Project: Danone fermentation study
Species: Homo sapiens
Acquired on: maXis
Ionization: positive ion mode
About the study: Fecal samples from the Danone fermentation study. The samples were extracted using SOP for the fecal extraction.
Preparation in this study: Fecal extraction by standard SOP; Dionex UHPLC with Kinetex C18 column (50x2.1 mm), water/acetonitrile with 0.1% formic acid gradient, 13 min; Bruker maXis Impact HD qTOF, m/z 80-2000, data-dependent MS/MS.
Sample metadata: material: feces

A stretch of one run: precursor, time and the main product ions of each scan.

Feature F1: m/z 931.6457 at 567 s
931.645 (100), 929.668 (25), 929.168 (23), 928.661 (5), 175.133 (4), 447.289 (4), 911.639 (3), 679.465 (3), 117.089 (3), 795.549 (3)

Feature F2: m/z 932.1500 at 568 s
932.149 (100), 930.640 (27), 929.166 (23), 929.671 (20), 930.169 (12), 928.659 (4), 117.091 (4), 505.342 (3), 679.457 (3), 621.423 (3)

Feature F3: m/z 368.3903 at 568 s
368.391 (100), 366.141 (31), 365.135 (3), 257.257 (2), 88.077 (2), 83.084 (2), 349.178 (2), 81.072 (2), 177.906 (2), 284.299 (2)

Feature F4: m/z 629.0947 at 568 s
629.096 (100), 117.090 (10), 247.829 (7), 175.132 (7), 447.297 (6), 244.164 (5), 389.252 (5), 273.193 (5), 409.264 (5), 627.451 (5)

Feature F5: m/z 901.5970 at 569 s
901.600 (100), 899.621 (37), 899.124 (29), 87.045 (13), 879.096 (7), 878.598 (6), 203.132 (4), 81.031 (3), 879.597 (2), 897.649 (2)

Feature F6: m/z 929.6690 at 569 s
929.670 (100), 621.415 (27), 447.293 (24), 505.330 (23), 928.160 (20), 679.454 (19), 117.091 (18), 853.600 (17), 175.135 (16), 389.248 (14)

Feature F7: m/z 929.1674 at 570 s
929.166 (100), 563.380 (27), 737.502 (23), 679.456 (19), 117.090 (19), 621.415 (18), 795.541 (16), 447.293 (14), 911.629 (12), 853.583 (12)

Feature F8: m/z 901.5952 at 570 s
901.598 (100), 899.625 (24), 899.121 (23), 87.045 (12), 879.104 (10), 878.592 (9), 879.598 (7), 117.091 (5), 81.032 (4), 203.130 (4)

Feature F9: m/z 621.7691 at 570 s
619.370 (100), 447.292 (61), 117.092 (53), 619.423 (49), 99.082 (40), 186.125 (39), 215.147 (33), 175.134 (27), 157.110 (23), 247.828 (23)

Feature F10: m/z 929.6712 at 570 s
929.672 (100), 621.417 (14), 679.458 (13), 737.506 (12), 175.132 (11), 928.168 (11), 795.547 (11), 563.377 (11), 447.292 (10), 926.681 (9)

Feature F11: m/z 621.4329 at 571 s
619.363 (100), 619.430 (62), 247.830 (60), 117.091 (58), 618.750 (47), 186.123 (47), 389.249 (43), 447.296 (43), 302.214 (41), 409.268 (36)

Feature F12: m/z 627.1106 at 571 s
117.090 (100), 625.494 (99), 563.378 (95), 186.126 (85), 267.177 (83), 389.249 (80), 447.289 (79), 175.132 (78), 305.873 (64), 247.832 (63)

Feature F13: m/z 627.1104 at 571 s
186.126 (100), 117.092 (100), 621.416 (88), 447.289 (87), 505.340 (74), 267.177 (62), 215.145 (60), 409.265 (59), 317.172 (59), 273.186 (55)

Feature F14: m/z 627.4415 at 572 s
625.501 (100), 247.831 (77), 621.425 (71), 215.143 (69), 627.449 (63), 244.166 (62), 267.177 (58), 81.031 (54), 305.870 (54), 99.080 (53)

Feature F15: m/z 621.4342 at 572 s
619.365 (100), 117.091 (71), 247.830 (71), 175.132 (61), 389.248 (53), 99.081 (50), 186.124 (49), 409.271 (47), 81.030 (47), 438.291 (45)

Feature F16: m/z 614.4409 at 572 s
117.093 (100), 108.086 (65), 175.133 (50), 87.043 (47), 215.151 (45), 157.122 (39), 166.129 (35), 137.106 (32), 611.402 (32), 233.174 (31)

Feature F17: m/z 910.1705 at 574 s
175.133 (100), 117.091 (81), 233.177 (67), 101.096 (40), 291.219 (34), 262.199 (33), 159.137 (31), 215.166 (22), 157.124 (22), 87.044 (21)

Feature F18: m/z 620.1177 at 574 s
117.090 (100), 247.830 (91), 447.295 (85), 380.246 (66), 81.032 (61), 409.271 (55), 186.125 (55), 389.253 (54), 505.338 (46), 244.169 (46)

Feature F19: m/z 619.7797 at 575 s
447.294 (100), 247.829 (76), 389.251 (74), 438.786 (70), 267.178 (67), 117.090 (64), 215.148 (63), 273.188 (61), 233.173 (57), 409.768 (57)

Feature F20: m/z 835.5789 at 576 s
835.574 (100), 783.878 (34), 833.605 (31), 783.538 (17), 117.092 (16), 101.094 (14), 783.209 (13), 832.592 (13), 833.106 (11), 99.080 (11)

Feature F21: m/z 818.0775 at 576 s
818.075 (100), 815.567 (99), 814.532 (76), 816.070 (50), 815.038 (46), 764.518 (41), 764.856 (41), 816.560 (37), 798.053 (34), 157.123 (32)

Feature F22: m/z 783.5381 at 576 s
783.538 (100), 87.044 (27), 781.210 (23), 781.880 (22), 781.533 (21), 81.032 (11), 438.280 (10), 501.278 (9), 157.122 (9), 215.143 (9)

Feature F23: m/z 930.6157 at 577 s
930.626 (100), 928.144 (32), 928.643 (31), 737.497 (26), 621.419 (20), 563.382 (19), 679.462 (17), 795.547 (14), 926.693 (12), 87.045 (11)

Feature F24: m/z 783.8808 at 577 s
783.875 (100), 781.540 (29), 781.887 (28), 781.207 (15), 782.226 (14), 203.129 (9), 87.045 (7), 621.404 (7), 679.456 (7), 467.311 (7)

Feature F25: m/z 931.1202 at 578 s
931.122 (100), 929.163 (75), 928.645 (29), 928.141 (27), 679.463 (9), 621.417 (9), 87.043 (8), 908.123 (8), 175.135 (8), 795.550 (7)

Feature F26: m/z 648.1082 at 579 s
337.104 (100), 648.110 (97), 338.105 (20), 117.092 (19), 645.505 (16), 361.236 (11), 645.463 (10), 646.520 (7), 447.285 (7), 409.262 (7)

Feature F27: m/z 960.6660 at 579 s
960.667 (100), 958.692 (25), 958.187 (19), 792.593 (14), 793.603 (7), 957.170 (7), 957.692 (7), 115.074 (5), 795.546 (4), 337.109 (4)

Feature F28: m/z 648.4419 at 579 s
337.104 (100), 648.445 (93), 338.111 (18), 361.236 (17), 645.510 (14), 117.092 (8), 646.447 (7), 175.130 (7), 81.031 (6), 306.212 (5)

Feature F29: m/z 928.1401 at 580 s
928.140 (100), 87.045 (93), 908.118 (60), 907.617 (37), 926.161 (28), 621.418 (28), 925.672 (27), 908.633 (26), 389.248 (23), 117.091 (18)

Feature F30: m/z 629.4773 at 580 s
629.470 (100), 317.173 (83), 626.502 (21), 318.177 (15), 117.089 (13), 621.425 (10), 409.270 (10), 389.255 (10), 627.471 (9), 447.281 (9)

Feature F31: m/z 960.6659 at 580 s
960.666 (100), 958.688 (16), 958.188 (15), 117.093 (4), 792.598 (4), 621.422 (3), 957.664 (3), 737.490 (3), 337.106 (3), 957.179 (3)

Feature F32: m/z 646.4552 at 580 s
337.106 (100), 361.237 (40), 117.091 (34), 643.501 (19), 505.332 (19), 81.031 (18), 186.126 (18), 447.295 (14), 99.080 (12), 438.287 (12)

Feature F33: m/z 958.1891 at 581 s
958.187 (100), 117.090 (35), 679.457 (27), 737.514 (20), 447.288 (19), 505.331 (18), 795.547 (18), 621.418 (15), 955.705 (14), 792.603 (14)

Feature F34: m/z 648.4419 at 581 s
648.444 (100), 337.105 (41), 117.092 (7), 99.080 (7), 338.110 (5), 646.793 (5), 186.124 (5), 646.449 (5), 305.872 (4), 215.146 (4)

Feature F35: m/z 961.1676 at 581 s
961.168 (100), 959.656 (22), 958.187 (12), 958.682 (9), 959.192 (9), 795.542 (4), 679.458 (4), 621.423 (3), 737.503 (3), 957.184 (3)

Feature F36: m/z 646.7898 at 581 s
337.107 (100), 621.418 (24), 247.831 (23), 447.288 (22), 267.178 (21), 496.323 (20), 563.372 (19), 117.091 (18), 361.236 (18), 186.122 (17)

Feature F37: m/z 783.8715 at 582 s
783.876 (100), 782.222 (22), 781.893 (18), 781.543 (13), 781.205 (6), 117.093 (6), 87.043 (5), 438.289 (5), 505.346 (4), 621.420 (4)

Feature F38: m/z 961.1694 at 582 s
961.170 (100), 959.664 (17), 958.692 (14), 958.192 (14), 959.190 (10), 737.505 (3), 957.177 (3), 795.543 (2), 957.664 (2), 679.462 (2)

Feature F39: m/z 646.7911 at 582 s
337.105 (100), 186.125 (38), 117.089 (36), 447.291 (31), 563.382 (30), 389.251 (26), 247.832 (25), 99.081 (24), 438.289 (22), 215.149 (20)

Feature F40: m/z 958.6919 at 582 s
958.690 (100), 679.460 (27), 795.547 (24), 621.423 (23), 737.502 (21), 957.189 (17), 447.292 (17), 505.335 (15), 955.724 (14), 911.622 (14)

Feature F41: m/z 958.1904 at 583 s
958.189 (100), 679.462 (26), 563.378 (25), 853.580 (18), 621.421 (18), 795.542 (18), 505.339 (17), 175.133 (15), 737.506 (15), 447.293 (14)

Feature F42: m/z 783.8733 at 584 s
783.876 (100), 782.223 (17), 781.885 (13), 525.351 (7), 467.307 (6), 737.500 (6), 81.031 (5), 87.044 (5), 781.216 (4), 325.223 (4)

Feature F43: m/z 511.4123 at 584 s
511.410 (100), 227.142 (16), 254.245 (10), 509.516 (7), 255.250 (6), 282.274 (6), 142.938 (6), 509.263 (5), 271.271 (4), 509.590 (4)

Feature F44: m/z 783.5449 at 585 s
783.540 (100), 781.890 (27), 554.373 (7), 409.266 (7), 621.414 (6), 175.134 (6), 679.472 (6), 496.325 (6), 363.916 (5), 780.528 (5)

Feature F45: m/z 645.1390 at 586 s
117.091 (100), 621.420 (96), 447.294 (91), 389.250 (72), 505.335 (68), 267.178 (66), 563.376 (60), 409.270 (54), 438.288 (52), 247.833 (48)

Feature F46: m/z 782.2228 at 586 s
782.225 (100), 447.291 (26), 679.455 (23), 776.551 (21), 409.273 (19), 779.536 (17), 345.229 (17), 99.081 (16), 779.502 (16), 583.392 (15)

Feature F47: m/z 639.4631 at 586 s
81.032 (100), 247.830 (99), 447.290 (94), 267.180 (84), 380.249 (81), 409.267 (70), 467.315 (67), 117.092 (66), 248.165 (65), 186.124 (63)

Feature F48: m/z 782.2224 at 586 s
782.223 (100), 117.092 (44), 467.310 (33), 87.044 (32), 496.327 (29), 175.132 (22), 447.296 (22), 679.459 (20), 737.504 (18), 779.519 (17)

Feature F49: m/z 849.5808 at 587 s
849.578 (100), 847.596 (27), 847.093 (26), 845.601 (10), 827.070 (9), 826.569 (8), 157.123 (6), 846.578 (6), 827.577 (6), 846.924 (5)

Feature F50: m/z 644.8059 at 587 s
621.416 (100), 267.176 (85), 505.336 (82), 117.091 (76), 447.293 (66), 563.378 (64), 389.251 (62), 305.871 (56), 247.830 (54), 380.247 (53)

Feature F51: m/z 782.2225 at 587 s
782.223 (100), 175.131 (22), 496.333 (21), 438.293 (21), 117.090 (20), 780.232 (18), 389.263 (18), 679.469 (17), 99.080 (16), 779.546 (16)

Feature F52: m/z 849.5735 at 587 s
849.573 (100), 847.598 (25), 847.098 (21), 826.570 (14), 846.572 (10), 157.120 (9), 845.593 (7), 805.521 (7), 808.009 (6), 258.164 (5)

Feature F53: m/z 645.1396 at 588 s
505.336 (100), 389.251 (96), 447.295 (93), 247.832 (90), 621.421 (90), 117.091 (88), 267.179 (88), 563.376 (82), 305.876 (75), 215.145 (70)

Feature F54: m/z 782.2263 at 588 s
782.222 (100), 496.336 (24), 99.082 (24), 779.513 (19), 186.126 (18), 621.416 (17), 305.872 (17), 117.090 (16), 778.570 (16), 780.563 (16)

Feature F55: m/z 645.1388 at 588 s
247.832 (100), 505.335 (95), 447.290 (95), 389.253 (89), 117.091 (88), 438.288 (83), 621.419 (82), 267.176 (76), 186.124 (75), 305.871 (74)

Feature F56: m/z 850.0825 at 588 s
850.073 (100), 847.108 (34), 847.603 (26), 808.000 (15), 848.102 (14), 846.566 (13), 337.105 (11), 264.193 (11), 826.573 (11), 827.076 (8)

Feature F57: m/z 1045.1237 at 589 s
961.165 (100), 960.663 (94), 961.671 (61), 959.640 (24), 962.170 (23), 960.142 (21), 962.687 (11), 963.164 (3), 962.057 (3), 960.466 (3)

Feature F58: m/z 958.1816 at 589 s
958.185 (100), 679.459 (32), 795.546 (30), 737.499 (30), 621.421 (29), 87.044 (26), 447.292 (21), 911.634 (17), 936.641 (16), 937.138 (16)

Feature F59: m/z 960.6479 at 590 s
958.184 (100), 958.692 (91), 957.662 (45), 957.161 (38), 737.504 (16), 87.044 (14), 795.544 (13), 621.418 (12), 563.372 (12), 679.457 (12)

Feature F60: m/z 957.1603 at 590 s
957.164 (100), 679.460 (70), 795.543 (52), 621.418 (51), 563.377 (49), 117.091 (48), 87.043 (48), 447.295 (47), 936.635 (46), 737.502 (39)

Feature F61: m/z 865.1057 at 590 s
865.103 (100), 862.635 (15), 862.121 (13), 861.247 (11), 861.582 (9), 255.239 (9), 860.923 (8), 101.071 (8), 861.632 (8), 863.544 (8)

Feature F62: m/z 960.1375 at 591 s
960.144 (100), 958.185 (51), 957.663 (35), 957.163 (24), 621.417 (8), 936.634 (7), 87.044 (6), 795.538 (6), 937.141 (6), 853.593 (5)

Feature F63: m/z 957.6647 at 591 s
957.660 (100), 505.336 (47), 87.043 (46), 679.460 (45), 795.546 (45), 936.635 (43), 737.503 (36), 621.417 (35), 937.132 (34), 563.374 (34)

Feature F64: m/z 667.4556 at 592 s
667.458 (100), 365.134 (10), 215.145 (8), 619.403 (6), 664.463 (6), 325.197 (6), 87.043 (5), 247.834 (5), 117.095 (5), 665.134 (5)

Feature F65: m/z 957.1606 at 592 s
957.162 (100), 87.044 (59), 937.146 (46), 737.500 (36), 936.645 (34), 621.422 (31), 795.541 (29), 680.464 (27), 563.380 (26), 937.643 (25)

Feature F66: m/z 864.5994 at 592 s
864.604 (100), 860.589 (31), 860.916 (30), 861.246 (29), 862.630 (25), 861.600 (15), 862.117 (14), 157.123 (14), 860.242 (11), 862.375 (9)

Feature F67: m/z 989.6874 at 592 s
989.683 (100), 987.203 (15), 987.721 (8), 986.195 (6), 679.470 (6), 986.742 (6), 960.668 (6), 961.676 (5), 960.146 (5), 621.428 (4)

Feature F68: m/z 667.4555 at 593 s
667.455 (100), 325.214 (7), 117.091 (7), 665.798 (6), 99.081 (6), 175.132 (5), 665.465 (4), 267.176 (4), 186.123 (4), 365.142 (4)

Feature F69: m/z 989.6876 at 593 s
989.682 (100), 987.719 (17), 987.197 (10), 986.198 (8), 986.679 (5), 986.720 (5), 783.881 (4), 737.500 (4), 960.630 (3), 175.133 (3)

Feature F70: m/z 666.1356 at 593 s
117.092 (100), 365.137 (98), 409.262 (65), 81.032 (63), 663.463 (63), 666.139 (61), 496.837 (60), 87.044 (59), 331.213 (59), 325.210 (56)

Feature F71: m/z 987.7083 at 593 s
987.707 (100), 986.201 (51), 853.588 (41), 737.501 (35), 388.240 (29), 389.245 (26), 117.091 (26), 679.459 (25), 961.170 (23), 447.295 (22)

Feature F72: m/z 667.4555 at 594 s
667.453 (100), 117.091 (8), 99.080 (5), 244.167 (5), 267.178 (5), 247.833 (5), 186.124 (4), 305.873 (4), 621.415 (4), 325.217 (4)

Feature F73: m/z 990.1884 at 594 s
990.190 (100), 988.677 (35), 987.215 (15), 987.707 (13), 988.204 (10), 986.698 (5), 117.090 (5), 186.124 (3), 986.193 (3), 795.544 (3)

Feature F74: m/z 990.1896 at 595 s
990.188 (100), 988.680 (31), 987.209 (13), 987.715 (11), 988.208 (10), 621.418 (5), 986.200 (4), 986.716 (4), 679.455 (3), 969.660 (3)

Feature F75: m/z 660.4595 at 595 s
657.773 (100), 117.091 (81), 657.440 (51), 447.294 (50), 658.117 (48), 244.165 (47), 99.080 (38), 657.510 (36), 658.448 (26), 101.095 (25)

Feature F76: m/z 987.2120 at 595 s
987.209 (100), 621.418 (58), 679.469 (43), 737.506 (43), 984.733 (37), 795.538 (35), 901.611 (34), 447.291 (32), 853.583 (32), 911.628 (27)

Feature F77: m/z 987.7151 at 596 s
987.716 (100), 117.090 (23), 505.338 (21), 737.499 (19), 986.204 (19), 621.417 (18), 795.539 (17), 87.046 (15), 911.625 (14), 966.138 (13)

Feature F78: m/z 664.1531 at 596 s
117.092 (100), 447.293 (98), 438.288 (96), 267.175 (84), 99.082 (80), 186.125 (79), 101.096 (72), 389.250 (71), 305.869 (53), 247.833 (51)

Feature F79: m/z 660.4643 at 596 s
657.444 (100), 657.775 (100), 117.093 (86), 658.112 (83), 175.131 (46), 233.173 (42), 496.328 (40), 447.297 (39), 99.081 (39), 81.031 (33)

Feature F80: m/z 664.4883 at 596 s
186.124 (100), 117.091 (98), 563.376 (85), 175.134 (65), 247.829 (65), 447.294 (65), 621.424 (62), 267.176 (57), 505.337 (53), 325.222 (48)

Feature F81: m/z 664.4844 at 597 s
117.091 (100), 505.335 (76), 389.253 (76), 438.288 (61), 325.216 (60), 409.268 (58), 186.124 (52), 447.294 (51), 563.376 (50), 621.416 (50)

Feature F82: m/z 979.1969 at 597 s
975.169 (100), 975.671 (72), 117.092 (45), 99.081 (39), 679.463 (36), 974.669 (34), 87.045 (30), 976.176 (27), 795.551 (24), 505.334 (24)

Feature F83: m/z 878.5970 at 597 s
878.596 (100), 876.125 (39), 874.605 (14), 876.625 (14), 81.030 (10), 855.611 (10), 157.124 (10), 874.664 (10), 311.185 (9), 707.474 (7)

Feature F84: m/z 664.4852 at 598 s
117.091 (100), 505.337 (91), 389.250 (86), 621.420 (83), 267.178 (80), 81.031 (77), 305.875 (76), 563.377 (74), 447.294 (71), 438.292 (68)

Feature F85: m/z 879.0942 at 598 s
879.097 (100), 876.119 (35), 876.620 (35), 877.121 (18), 856.090 (13), 855.581 (11), 875.636 (10), 87.045 (7), 875.691 (7), 876.677 (7)

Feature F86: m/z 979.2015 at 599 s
975.166 (100), 117.091 (91), 975.668 (80), 737.501 (72), 99.081 (71), 563.379 (65), 233.174 (60), 679.464 (60), 87.045 (59), 175.132 (52)

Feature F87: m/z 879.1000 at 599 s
879.102 (100), 876.126 (32), 876.619 (27), 877.121 (18), 856.098 (8), 855.583 (7), 826.586 (6), 875.542 (6), 875.577 (5), 447.332 (5)

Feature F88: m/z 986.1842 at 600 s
986.184 (100), 621.419 (75), 679.460 (71), 795.551 (68), 853.585 (67), 737.506 (67), 87.045 (61), 563.381 (48), 447.296 (48), 505.332 (40)

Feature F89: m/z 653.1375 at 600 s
337.104 (100), 338.110 (26), 117.090 (8), 651.514 (8), 137.109 (7), 215.151 (7), 233.174 (5), 339.106 (5), 186.127 (5), 101.096 (5)

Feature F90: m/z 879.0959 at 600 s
879.095 (100), 876.135 (38), 876.626 (33), 875.110 (19), 875.632 (15), 877.131 (14), 157.126 (12), 855.570 (12), 876.675 (11), 877.585 (10)

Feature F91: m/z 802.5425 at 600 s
802.548 (100), 800.567 (41), 800.881 (41), 799.597 (26), 87.044 (16), 784.222 (15), 799.545 (12), 784.189 (10), 784.536 (10), 447.301 (9)

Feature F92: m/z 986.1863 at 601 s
986.187 (100), 965.658 (74), 621.420 (73), 795.549 (69), 737.498 (65), 563.384 (63), 117.092 (61), 679.458 (59), 505.338 (57), 853.586 (47)

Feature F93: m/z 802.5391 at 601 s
802.540 (100), 800.550 (33), 800.893 (31), 784.167 (20), 87.041 (17), 783.884 (17), 799.562 (15), 783.535 (13), 667.803 (12), 81.032 (11)

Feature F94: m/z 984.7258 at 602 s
621.418 (100), 853.592 (100), 795.544 (89), 737.504 (84), 563.379 (81), 87.043 (79), 117.091 (73), 679.459 (72), 505.332 (69), 796.547 (65)

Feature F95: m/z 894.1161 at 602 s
894.120 (100), 891.638 (40), 891.135 (23), 783.531 (15), 157.125 (15), 81.032 (12), 258.165 (11), 890.711 (10), 175.141 (10), 872.605 (10)

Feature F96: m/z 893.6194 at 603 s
893.621 (100), 891.142 (26), 891.636 (16), 734.627 (10), 81.031 (9), 87.044 (9), 555.442 (8), 890.695 (8), 234.183 (7), 206.139 (7)

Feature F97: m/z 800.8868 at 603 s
800.892 (100), 798.909 (24), 448.317 (21), 667.451 (19), 795.549 (19), 797.586 (19), 798.636 (19), 87.045 (19), 296.194 (17), 797.553 (17)

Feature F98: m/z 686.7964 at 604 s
686.803 (100), 667.793 (78), 667.460 (76), 668.122 (58), 186.126 (19), 683.536 (18), 668.459 (18), 247.827 (17), 684.530 (15), 685.146 (14)

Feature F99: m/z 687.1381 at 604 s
687.137 (100), 685.435 (69), 667.459 (64), 667.791 (38), 668.129 (29), 683.450 (22), 685.150 (17), 684.821 (15), 685.503 (13), 667.535 (10)

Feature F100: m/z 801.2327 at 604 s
87.043 (100), 799.621 (96), 799.235 (92), 801.231 (87), 203.128 (45), 797.551 (45), 233.171 (44), 739.508 (44), 797.504 (43), 81.033 (41)
